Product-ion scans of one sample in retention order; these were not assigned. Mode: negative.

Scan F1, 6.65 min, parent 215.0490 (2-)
50-100%:
125.8725
15-50%:
182.8593,194.9878,157.8625,166.9924
0-15%:
217.5163,128.9954,159.0428,60.6321,195.0064,126.8804,116.9953,197.1175,170.8704

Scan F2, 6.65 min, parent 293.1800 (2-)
50-100%:
293.1797,96.9592
0-15%:
215.5776,252.9869,272.9966,60.7940,193.1588,164.8358,244.9843,301.7054,233.0025,242.9863,264.9899,92.9948

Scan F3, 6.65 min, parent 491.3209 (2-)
50-100%:
96.9591,491.3209
15-50%:
220.8529,219.0110,456.1324
0-15%:
221.8436,471.0293,60.5757,219.8454,202.8419,151.8014,54.5039,210.9824,58.3525

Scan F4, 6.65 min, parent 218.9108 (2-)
50-100%:
160.8416
15-50%:
174.9896,198.9997,178.9923,201.8344,198.9832,170.9870
0-15%:
190.9918,129.8664,158.8923,132.9899,175.0373,202.8866,61.9871

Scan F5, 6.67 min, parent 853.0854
50-100%:
853.0865,702.4062
15-50%:
60.9237,279.2330,60.9277,168.1331,70.0152

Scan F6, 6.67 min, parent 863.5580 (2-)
50-100%:
435.0198
15-50%:
702.1083,580.0449,650.0502,436.0185,347.0076,449.7180,149.3486,176.8235,178.8279

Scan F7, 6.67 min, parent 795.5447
50-100%:
281.2491
15-50%:
795.5447
0-15%:
419.6602,114.9436,415.7666,405.0899,96.0538,108.1078

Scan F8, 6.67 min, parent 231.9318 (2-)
50-100%:
175.9414,99.9248,127.8697,215.9454
15-50%:
115.9198,143.9517,186.9341,187.9417,116.9277,100.9328,142.9436,129.9354,144.9231,159.8596

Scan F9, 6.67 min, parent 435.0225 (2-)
50-100%:
435.0235
0-15%:
164.8357,215.9252,327.0071,415.0157,215.9518,347.0113,60.7440,354.9836,374.9964,306.9982,395.0010,165.8370,101.1994

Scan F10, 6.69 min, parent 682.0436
50-100%:
453.0336
15-50%:
682.0432,213.0146,143.0106
0-15%:
160.8416,452.9664,650.0516,239.0125,222.1174,229.0108,92.9950,83.0177,110.9307

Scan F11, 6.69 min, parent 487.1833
50-100%:
259.1069,73.0397,487.1828
0-15%:
60.9262,173.0583,301.7145,85.0398,426.9848,160.8422,386.9914,389.0283

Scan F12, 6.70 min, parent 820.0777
50-100%:
820.0691,219.0033
15-50%:
219.0292,276.2049,193.1613,691.0164,62.0580,64.0969

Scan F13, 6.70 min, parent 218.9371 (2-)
50-100%:
160.8416
15-50%:
174.9893,198.9999,201.8339,198.9812,178.9924
0-15%:
190.9923,175.0373,129.8665,170.9867,184.8755,60.9275,154.9920,127.8694

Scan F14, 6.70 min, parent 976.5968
50-100%:
702.6148
15-50%:
575.9420,921.1738,960.7722,206.8580,340.0359,607.0584,242.0628,278.2201,298.1139,72.0988

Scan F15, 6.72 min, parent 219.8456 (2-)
50-100%:
219.8455
0-15%:
160.8416,202.8864,201.8345,129.8664,184.8764,201.8804,158.8853,159.8925,143.8981

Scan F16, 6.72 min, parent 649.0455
50-100%:
649.0461
15-50%:
435.0225
0-15%:
387.0248,629.0330,580.0469,347.0123,213.0148,184.8017,101.0597,142.8256,569.4863,387.9117,86.9922,96.1003

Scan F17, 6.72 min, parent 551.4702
50-100%:
551.4677
0-15%:
87.0077,60.9256,505.4644,60.9285,254.8454,219.8197,269.8429

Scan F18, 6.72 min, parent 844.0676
50-100%:
60.9252,702.5425,60.9282,742.1173,175.8487,76.0642

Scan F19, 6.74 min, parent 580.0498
50-100%:
580.0503
0-15%:
367.0363,218.9294,560.0425,559.0259,491.0450,471.0323,347.0287,308.1252,55.0256,170.8659

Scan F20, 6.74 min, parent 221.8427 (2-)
50-100%:
221.8426
15-50%:
162.8387
0-15%:
203.8315,176.8373,186.8733,204.8835,203.8760,184.8771,219.8453,161.8938,219.1201,202.8864,60.5727

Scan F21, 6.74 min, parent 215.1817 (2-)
50-100%:
125.8724
15-50%:
157.8624,194.9877
0-15%:
182.8597,166.9924,126.8800,219.1039,128.9954,195.0071,116.9946,153.1283,170.8708,197.1186,186.8983

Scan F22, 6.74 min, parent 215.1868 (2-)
50-100%:
125.8725
15-50%:
157.8626,194.9873,182.8598
0-15%:
166.9929,126.8802,128.9951,170.8701,159.0421,195.0070,197.1187,153.1283,219.1073,122.8932

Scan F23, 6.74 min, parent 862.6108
50-100%:
60.9229,213.0154,702.3932
15-50%:
574.5831,337.7890,105.8576,346.1385,315.9663,98.9911

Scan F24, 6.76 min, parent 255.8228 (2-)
50-100%:
219.8455
0-15%:
217.8497,255.8232,215.7862

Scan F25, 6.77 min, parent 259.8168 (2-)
50-100%:
221.8425,223.8395
0-15%:
219.0389,259.8167,238.9932,217.8497,158.8477,60.5745,99.9254,203.8321

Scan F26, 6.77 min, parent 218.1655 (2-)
50-100%:
127.8695
15-50%:
159.8596
0-15%:
174.9897,181.8969,158.8459,128.8772,198.9816,178.9929,170.9865,172.8673,173.9961,158.8921,198.9999,132.9905

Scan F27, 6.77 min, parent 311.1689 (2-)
50-100%:
311.1696
15-50%:
290.9823
0-15%:
217.2236,183.0120,250.9938,217.2487,60.6459,60.6429,271.0015,240.9886,122.7039,173.7645,249.2219,127.9903

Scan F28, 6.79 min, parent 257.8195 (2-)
50-100%:
221.8425
15-50%:
219.8454
0-15%:
257.8196,215.9992,215.9722,203.8321

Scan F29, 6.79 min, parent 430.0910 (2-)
50-100%:
160.8416
15-50%:
430.0891,215.9695
0-15%:
148.9092,60.7437,267.9447,215.9957,208.9313,171.9468,172.6659,372.4924,207.9237,81.9749,57.6053

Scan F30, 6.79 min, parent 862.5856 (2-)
50-100%:
60.9228,213.0148,702.3235,301.6533
15-50%:
148.4849,665.0462,124.2138,67.7157

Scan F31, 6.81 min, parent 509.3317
50-100%:
509.3316,79.9564
15-50%:
215.0545
0-15%:
243.0338,163.0759,80.9641,60.9298,301.7129,179.0726,224.1919

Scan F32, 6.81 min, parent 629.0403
50-100%:
629.0398
0-15%:
219.0139,609.0285,162.8391,574.4237,328.9947,253.9644,368.1873

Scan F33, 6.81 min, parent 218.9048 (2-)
50-100%:
160.8416,174.9895
15-50%:
201.8346,198.9991,178.9919,198.9828,170.9869,190.9915,175.0370
0-15%:
129.8663,184.8761,158.8932,128.8695,132.9897

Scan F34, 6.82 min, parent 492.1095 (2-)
50-100%:
220.8534,215.5616,456.1326
15-50%:
96.9591
0-15%:
202.8869,202.8419,60.7945,492.1122,184.8763,301.6525,295.3027,217.8666,78.9578,68.5103

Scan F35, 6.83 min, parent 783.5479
50-100%:
269.2490,783.5471
0-15%:
513.2902,96.9592,241.8064,292.0814,410.7249,198.2162

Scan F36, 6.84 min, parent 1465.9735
50-100%:
710.7259
15-50%:
1016.9581,668.2130,344.2776,352.1075,621.0937,396.3489,495.3267

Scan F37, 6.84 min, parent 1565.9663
50-100%:
710.7698,301.7233,381.9371,710.9452,271.8561,156.1678

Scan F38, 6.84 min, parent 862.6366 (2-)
50-100%:
60.9237,213.0140
15-50%:
702.2172,631.6088,422.5370,156.6651,279.5553,251.4666,121.7479

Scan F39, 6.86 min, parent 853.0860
50-100%:
853.0908
15-50%:
702.2003,279.2352,60.9248,60.9291,104.0472

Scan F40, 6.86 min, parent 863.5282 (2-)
50-100%:
435.0205,301.6606
15-50%:
580.0539,701.7507,367.0132,649.0465,1691.6261,347.0137,1162.7565,269.3063,1163.0576,167.2742

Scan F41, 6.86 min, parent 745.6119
50-100%:
215.9552
15-50%:
215.9301
0-15%:
382.0494,509.4380,582.2920

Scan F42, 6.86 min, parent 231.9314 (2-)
50-100%:
175.9415,99.9249,127.8694,115.9197,187.9419,143.9515
15-50%:
186.9341,116.9277,129.9354,142.9435,100.9326,84.9377,144.9228,218.6662

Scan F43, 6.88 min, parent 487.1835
50-100%:
259.1068,73.0397,487.1839
0-15%:
173.0580,60.9261,85.0396,448.0154,159.0918,119.9241,121.0226,82.9353

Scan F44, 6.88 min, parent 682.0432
50-100%:
453.0338,682.0438
15-50%:
213.0141,219.1057,143.0110
0-15%:
160.8424,650.0511,646.1223,143.0667,604.4417,550.6318,229.0107,248.0130,105.8852

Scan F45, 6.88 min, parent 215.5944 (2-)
50-100%:
125.8725
15-50%:
157.8627
0-15%:
126.8803,194.9873,170.8709,182.8593,166.9923,128.9948,219.0879,195.0064,219.1136,122.8939,159.0419,127.8694

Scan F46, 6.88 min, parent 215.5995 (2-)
50-100%:
125.8725
15-50%:
157.8625
0-15%:
194.9882,126.8803,166.9926,170.8710,182.8595,122.8937,60.9278,60.9248,195.0065,197.1190,128.9945,159.0417

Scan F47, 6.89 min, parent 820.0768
50-100%:
820.0730
15-50%:
702.2706,60.9249,60.9219,561.3239,531.1722,221.2609,290.8197

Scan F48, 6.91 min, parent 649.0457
50-100%:
649.0460
15-50%:
435.0229
0-15%:
218.9965,218.9714,629.0394,367.0214,347.0120,387.0230,580.0573,213.0153,340.3527,106.8860,454.3853,116.0288

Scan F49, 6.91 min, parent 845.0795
50-100%:
845.0886,277.2098,312.8025,497.2816,712.8755,313.3021,498.7386,643.8917
15-50%:
116.1059,78.9580

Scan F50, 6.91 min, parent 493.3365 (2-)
50-100%:
96.9591,493.3369
15-50%:
220.8531,222.8503,301.7083
0-15%:
60.9339,458.1313,457.1390,221.8543,202.8863,204.8379,70.0340,201.1559,223.0414

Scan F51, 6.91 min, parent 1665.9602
50-100%:
712.2403
15-50%:
322.9047

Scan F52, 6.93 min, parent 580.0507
50-100%:
580.0504
0-15%:
367.0350,60.9264,559.0386,347.0296,491.0516,238.7644,114.1166,149.8410

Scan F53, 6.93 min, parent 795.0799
50-100%:
219.1087,281.2487,795.0763
15-50%:
277.2191,613.6805,651.9114,213.0135,120.9072,91.0528,152.8334

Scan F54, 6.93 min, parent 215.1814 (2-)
50-100%:
125.8724
15-50%:
157.8626,194.9879
0-15%:
182.8591,166.9924,126.8806,128.9952,159.0424,219.1033,195.0074,153.1283,170.8710,122.8937,116.9948

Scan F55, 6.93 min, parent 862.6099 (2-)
50-100%:
219.1083,213.0133
15-50%:
60.5741,264.0760,167.4197,110.2738,441.6885,389.7886,82.1400,62.1666,100.9718,62.9380

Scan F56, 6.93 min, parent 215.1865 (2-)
50-100%:
125.8725
15-50%:
157.8627
0-15%:
194.9879,182.8589,166.9922,126.8805,219.0920,170.8705,128.9952,159.0423,195.0062,116.9953,171.1025,122.8932

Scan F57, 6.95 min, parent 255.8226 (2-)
50-100%:
219.8455
0-15%:
217.8500,255.8230,215.7626,112.9843,201.8346,215.7890

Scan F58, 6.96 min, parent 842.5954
50-100%:
255.2330,347.2597
15-50%:
78.9582
0-15%:
574.8618,306.7193,96.9621,358.3960

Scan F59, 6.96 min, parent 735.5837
50-100%:
60.9231,702.3558,227.1078
15-50%:
221.0107,169.2122,105.1069

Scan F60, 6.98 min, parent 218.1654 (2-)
50-100%:
127.8695
15-50%:
159.8597
0-15%:
215.9808,158.8469,128.8773,174.9895,198.9995,198.9814,181.8976,172.8665,60.7428,178.9921,215.9558,170.9877

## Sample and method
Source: Danio rerio
Mass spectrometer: Thermo Q Exactive HF-X Orbitrap
Method: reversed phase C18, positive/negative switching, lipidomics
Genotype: wild type
Material: muscle
Time: 4 weeks
Sample: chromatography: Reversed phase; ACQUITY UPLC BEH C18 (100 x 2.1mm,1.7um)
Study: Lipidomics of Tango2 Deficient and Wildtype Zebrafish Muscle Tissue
